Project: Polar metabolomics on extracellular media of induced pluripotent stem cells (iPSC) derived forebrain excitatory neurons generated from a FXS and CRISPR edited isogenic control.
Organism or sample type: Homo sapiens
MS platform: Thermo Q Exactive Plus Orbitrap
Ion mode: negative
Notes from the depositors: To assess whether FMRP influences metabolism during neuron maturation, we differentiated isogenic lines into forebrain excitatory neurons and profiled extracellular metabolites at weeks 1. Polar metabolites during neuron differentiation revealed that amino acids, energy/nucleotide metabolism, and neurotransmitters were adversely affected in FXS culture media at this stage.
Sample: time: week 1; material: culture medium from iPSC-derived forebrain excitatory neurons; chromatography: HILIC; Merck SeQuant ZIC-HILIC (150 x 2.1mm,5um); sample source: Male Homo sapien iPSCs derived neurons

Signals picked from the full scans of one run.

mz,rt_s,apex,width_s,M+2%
266.116,623,3.6e4,6,-
229.073,623,3.5e4,4,-
131.060,623,3.4e4,9,-
164.057,623,3.1e4,10,-
138.066,624,1.8e5,58,-
117.020,624,1.3e5,10,-
154.946,624,1.2e5,57,-
264.101,624,9.5e4,38,-
211.073,624,8.9e4,13,-
151.062,624,8.0e4,12,-
218.068,624,6.0e4,55,-
137.046,624,6.0e4,36,-
115.014,624,5.8e4,7,-
94.040,624,5.5e4,13,-
149.054,624,5.3e4,13,-
201.089,624,5.2e4,7,-
122.975,624,5.1e4,90,-
158.054,624,4.9e4,28,-
172.070,624,4.9e4,13,-
189.041,624,4.7e4,28,-
141.030,624,4.6e4,9,-
227.105,624,4.5e4,6,-
186.067,624,4.5e4,7,-
165.041,624,4.4e4,15,-
95.060,624,3.9e4,29,-
227.068,624,3.8e4,5,-
197.058,624,3.6e4,9,-
126.030,624,3.4e4,19,-
246.930,626,5.3e4,52,-
219.562,627,1.7e5,13,-
151.075,627,3.8e4,55,-
462.115,627,3.7e4,12,-
440.133,628,2.6e5,12,3
116.927,629,1.4e5,54,-
228.932,629,7.9e4,54,-
140.965,629,5.5e4,58,-
141.066,629,4.0e4,34,-
140.977,629,3.8e4,55,-
158.126,629,3.5e4,44,-
92.032,629,3.2e4,13,-
180.957,630,9.3e4,55,-
199.969,632,1.0e5,15,-
352.089,632,4.4e4,12,-
158.943,632,3.3e4,18,-
173.957,632,3.2e4,31,-
96.968,633,1.8e5,38,-
188.954,633,4.3e4,52,-
112.984,633,3.2e4,22,-
116.927,636,1.7e5,9,-
162.959,636,1.5e5,55,-
262.908,636,5.8e4,48,-
221.154,636,5.7e4,63,-
192.077,636,4.3e4,6,-
192.919,636,3.3e4,22,-
321.131,638,5.6e4,19,-
74.992,640,1.6e5,34,-
78.958,640,1.3e5,89,-
148.961,643,6.0e4,58,-
151.076,643,3.5e4,10,-
134.046,645,2.6e5,9,-
276.973,645,4.6e4,13,-
117.055,645,3.5e4,22,-
211.097,645,3.2e4,26,-
146.965,646,6.9e4,34,-
104.024,646,5.9e4,15,-
98.035,646,5.4e4,22,-
115.014,646,4.3e4,15,-
115.050,646,3.8e4,63,-
84.019,646,3.8e4,13,-
112.050,646,3.7e4,23,-
77.968,646,3.2e4,31,-
237.871,646,3.2e4,9,-
109.003,646,3.2e4,9,-
220.101,646,3.1e4,26,-
117.020,648,1.6e5,7,-
199.062,648,1.0e5,7,-
242.105,648,6.8e4,7,-
135.019,648,6.7e4,12,-
176.082,648,6.7e4,13,-
146.046,648,5.9e4,6,-
117.045,648,5.6e4,13,-
219.088,648,4.3e4,15,-
155.045,648,3.9e4,10,-
187.098,648,3.6e4,7,-
192.077,648,3.4e4,12,-
162.066,649,2.8e5,15,-
93.008,649,2.8e5,15,-
144.056,649,2.8e5,12,-
202.073,649,2.7e5,10,-
121.040,649,2.6e5,15,-
187.062,649,2.5e5,13,-
160.051,649,2.5e5,13,-
149.046,649,2.4e5,13,-
198.078,649,2.4e5,13,-
119.024,649,2.3e5,13,-
177.077,649,2.2e5,13,-
161.046,649,2.2e5,15,-
173.046,649,2.2e5,15,-
173.082,649,1.9e5,13,-
146.071,649,1.9e5,15,-
146.035,649,1.9e5,15,-
216.089,649,1.9e5,15,-
184.062,649,1.8e5,13,-
116.024,649,1.8e5,16,-
213.089,649,1.7e5,12,-
158.046,649,1.7e5,12,-
190.073,649,1.7e5,16,-
210.078,649,1.6e5,13,-
201.078,649,1.6e5,13,-
214.073,649,1.5e5,12,-
225.089,649,1.4e5,8,19
196.062,649,1.3e5,12,-
150.030,649,1.3e5,15,-
188.057,649,1.3e5,15,-
185.083,649,1.3e5,13,-
183.067,649,1.3e5,15,-
152.046,649,1.3e5,22,-
174.066,649,1.2e5,13,-
120.019,649,1.2e5,13,-
147.030,649,1.2e5,12,-
135.055,649,1.2e5,13,-
89.013,649,1.1e5,12,-
212.094,649,1.1e5,13,-
158.035,649,1.1e5,15,-
161.082,649,1.1e5,13,-
191.057,649,1.1e5,15,-
158.071,649,1.1e5,7,-
200.094,649,1.0e5,15,-
119.060,649,1.0e5,38,-
237.089,649,1.0e5,13,-
200.057,649,1.0e5,15,-
229.084,649,1.0e5,6,-
178.061,649,9.9e4,16,-
160.062,649,9.9e4,16,-
159.030,649,9.7e4,12,-
156.056,649,9.7e4,15,-
205.073,649,9.7e4,12,-
203.093,649,9.1e4,80,-
138.030,649,9.1e4,18,-
142.040,649,8.9e4,13,-
162.078,649,8.8e4,18,-
139.050,649,8.7e4,38,-
143.035,649,8.6e4,12,-
134.071,649,8.4e4,19,-
199.073,649,8.2e4,23,-
164.082,649,8.1e4,13,-
241.084,649,8.1e4,7,-
135.067,649,8.1e4,22,-
182.046,649,7.7e4,7,-
243.100,649,7.7e4,13,-
151.050,649,7.7e4,28,-
203.057,649,7.2e4,12,-
180.077,649,7.2e4,7,-
115.029,649,6.9e4,7,-
162.030,649,6.9e4,18,-
172.051,649,6.9e4,13,-
217.073,649,6.8e4,12,-
212.057,649,6.6e4,7,-
253.084,649,6.4e4,7,-
176.046,649,6.4e4,12,-
123.030,649,6.3e4,12,-
190.061,649,6.2e4,10,-
223.073,649,6.2e4,8,-
224.094,649,6.1e4,6,-
187.073,649,6.0e4,7,-
267.100,649,6.0e4,7,-
170.046,649,5.8e4,15,-
188.093,649,5.8e4,13,-
137.046,649,5.5e4,16,-
94.040,649,5.4e4,15,-
119.035,649,5.4e4,10,-
215.093,649,5.2e4,9,-
144.019,649,5.2e4,12,-
230.068,649,5.2e4,9,-
201.089,649,5.0e4,9,-
141.030,649,5.0e4,12,-
149.035,649,4.9e4,18,-
108.032,649,4.9e4,10,-
181.051,649,4.7e4,6,-
257.116,649,4.6e4,7,-
227.068,649,4.6e4,7,-
197.083,649,4.6e4,10,-
238.073,649,4.5e4,15,-
215.068,649,4.5e4,9,-
218.068,649,4.4e4,16,-
240.871,649,4.4e4,37,-
215.057,649,4.4e4,13,-
189.041,649,4.4e4,15,-
249.089,649,4.1e4,6,-
266.116,649,4.1e4,7,-
197.058,649,4.1e4,6,-
178.073,649,4.1e4,12,-
126.030,649,4.0e4,13,-
217.084,649,4.0e4,6,-
165.040,649,3.9e4,22,-
257.079,649,3.8e4,4,-
207.088,649,3.8e4,9,-
220.084,649,3.7e4,8,-
126.019,649,3.7e4,7,-
268.096,649,3.7e4,4,-
208.062,649,3.7e4,6,-
229.073,649,3.6e4,6,-
240.100,649,3.6e4,6,-
170.072,649,3.6e4,12,-
239.068,649,3.5e4,15,-
258.100,649,3.5e4,10,-
211.062,649,3.5e4,7,-
214.109,649,3.4e4,12,-
153.066,649,3.4e4,10,-
259.095,649,3.4e4,4,-
278.116,649,3.4e4,9,-
280.096,649,3.3e4,4,-
271.095,649,3.3e4,9,-
235.074,649,3.3e4,4,-
206.068,649,3.2e4,7,-
222.078,650,3.6e4,9,-
108.019,651,2.6e5,16,-
88.987,651,1.7e5,10,-
194.905,651,1.1e5,38,-
224.906,651,4.8e4,6,-
79.029,651,4.3e4,16,-
288.950,651,3.9e4,4,-
139.006,651,3.6e4,31,-
265.148,651,3.3e4,25,-
158.934,652,1.3e5,10,-
252.915,652,9.6e4,6,-
332.969,652,6.9e4,6,-
192.910,652,6.3e4,10,-
358.841,652,3.5e4,10,-
97.958,654,2.1e5,6,-
121.028,654,2.0e5,44,-
238.891,654,9.5e4,7,-
136.939,654,9.4e4,26,-
152.917,654,9.1e4,26,-
260.873,654,4.5e4,8,-
352.959,654,1.5e5,16,3
98.963,655,2.2e5,6,-
79.956,655,1.2e5,6,-
194.916,655,5.9e4,10,-
238.879,655,4.7e4,22,-
227.105,655,3.9e4,16,-
308.048,655,3.7e4,22,-
106.980,655,3.3e4,10,-
138.970,657,1.5e5,19,-
232.874,657,6.8e4,19,-
352.824,657,3.9e4,18,-
456.809,658,1.1e5,15,-
96.964,658,8.0e4,10,-
570.742,658,3.6e4,15,-
314.865,659,2.0e5,13,-
79.956,659,1.7e5,6,-
254.894,659,9.8e4,10,-
554.763,659,3.6e4,13,-
576.759,659,3.6e4,16,-
316.861,660,4.4e4,13,-
134.046,661,2.6e5,6,-
176.916,661,2.3e5,13,-
196.931,661,2.0e5,13,-
195.926,661,2.0e5,13,-
236.884,661,1.7e5,12,-
450.791,661,8.3e4,13,-
330.842,661,1.9e5,13,-
122.035,662,2.8e5,10,-
434.814,662,9.9e4,13,-
216.897,662,6.9e4,19,-
175.936,662,5.8e4,16,-
314.877,662,4.9e4,12,-
332.838,662,3.6e4,10,-
200.173,662,3.3e4,16,-
218.905,664,1.1e5,19,-
259.840,664,7.6e4,13,-
115.003,664,3.7e4,20,-
213.186,664,3.3e4,29,-
115.029,665,5.1e4,18,-
336.847,665,4.3e4,19,23
77.968,665,3.7e4,16,-
176.932,667,9.0e4,26,-
320.828,667,3.4e4,6,-
252.915,668,1.3e5,4,-
117.020,668,1.2e5,13,-
94.003,668,1.2e5,4,-
238.891,668,9.7e4,10,-
111.008,668,6.9e4,9,-
192.910,668,6.9e4,12,-
176.082,668,5.7e4,22,-
260.873,668,5.4e4,7,-
173.008,668,4.5e4,12,-
139.006,668,4.4e4,15,-
79.029,668,4.3e4,20,-
188.093,668,4.2e4,22,-
129.018,668,4.0e4,16,-
165.018,668,4.0e4,109,-
170.996,670,1.4e5,64,-
158.934,670,1.3e5,12,-
205.073,670,6.4e4,22,-
117.045,670,4.1e4,19,-
207.088,670,3.3e4,16,-
74.992,671,1.3e5,15,-
89.013,671,7.0e4,15,-
191.093,671,6.8e4,22,-
224.906,671,5.3e4,9,-
199.073,673,5.4e4,18,-
325.185,674,6.3e4,122,-
193.035,676,9.9e4,41,-
163.039,677,3.3e4,98,-
263.097,678,4.8e4,23,-
117.055,678,3.4e4,48,-
98.023,680,2.2e5,42,-
117.019,680,1.3e5,4,-
225.089,680,1.0e5,16,-
134.071,680,8.4e4,7,-
147.030,680,8.3e4,6,-
199.062,680,7.1e4,6,-
135.067,680,6.5e4,22,-
98.035,680,6.0e4,6,-
203.057,680,5.0e4,22,-
217.073,680,5.0e4,16,-
170.046,680,4.8e4,23,-
84.019,680,4.8e4,18,-
172.051,680,4.7e4,23,-
104.024,680,4.5e4,7,-
176.057,680,4.4e4,6,-
76.003,680,4.2e4,18,-
123.030,680,4.0e4,23,-
180.077,680,3.8e4,18,-
190.062,680,3.8e4,20,-
97.003,680,3.7e4,7,-
144.019,680,3.7e4,13,-
189.041,680,3.5e4,15,-
131.043,680,3.3e4,13,-
119.034,680,3.3e4,31,-
72.992,680,3.2e4,38,-
140.977,681,3.2e4,13,-
311.169,682,6.4e4,91,-
90.932,683,4.9e4,97,-
96.959,684,1.4e5,13,-
176.043,686,4.8e4,35,-
173.957,686,3.1e4,35,-
188.954,687,5.3e4,79,-
121.028,689,1.7e5,7,-
155.065,693,4.9e4,41,-
83.013,693,3.2e4,10,-
131.081,694,2.4e5,19,-
74.992,694,1.6e5,29,-
158.943,694,4.0e4,64,-
78.958,696,1.3e5,10,-
155.035,696,7.7e4,7,-
159.030,696,6.3e4,9,-
339.200,696,5.0e4,87,-
263.125,696,4.6e4,36,-
118.003,696,3.8e4,9,-
170.046,696,3.6e4,15,-
115.029,696,3.4e4,16,-
187.073,696,3.3e4,9,-
117.045,696,3.1e4,15,-
182.046,697,3.2e4,7,-
149.054,699,3.5e4,16,-
211.097,699,3.4e4,42,-
76.003,700,3.6e4,9,-
136.949,700,3.2e4,49,-
121.028,703,1.9e5,23,-
162.959,705,1.4e5,112,-
269.116,705,3.7e4,4,-
122.966,708,5.4e4,113,-
151.062,709,5.4e4,17,-
104.024,709,5.2e4,10,-
218.068,709,4.5e4,16,-
176.046,709,4.5e4,12,-
117.045,709,4.4e4,17,-
94.040,709,4.3e4,13,-
180.077,709,4.2e4,13,-
220.084,709,4.1e4,4,-
141.066,709,3.7e4,23,-
119.035,709,3.6e4,28,-
246.100,709,3.5e4,10,-
141.030,709,3.4e4,10,-
153.030,709,3.4e4,22,-
106.980,709,3.3e4,44,-
149.082,709,3.3e4,6,-
178.073,709,3.2e4,6,-
163.050,709,3.2e4,6,-
76.990,710,4.1e4,51,-
132.983,710,3.2e4,23,-
134.071,713,7.2e4,29,-
187.073,713,3.6e4,15,-
71.012,713,3.5e4,55,-
206.046,713,3.3e4,28,-
172.976,715,3.3e4,57,-
234.872,718,2.5e5,49,-
236.870,718,1.6e5,46,-
239.871,718,1.5e5,57,-
160.892,718,5.5e4,32,-
159.893,718,4.6e4,46,-
152.926,718,3.2e4,41,-
237.871,719,2.6e5,51,-
94.003,721,7.8e4,6,-
169.051,721,7.4e4,20,-
196.935,721,6.1e4,76,-
262.908,721,5.9e4,76,-
185.046,721,5.7e4,22,-
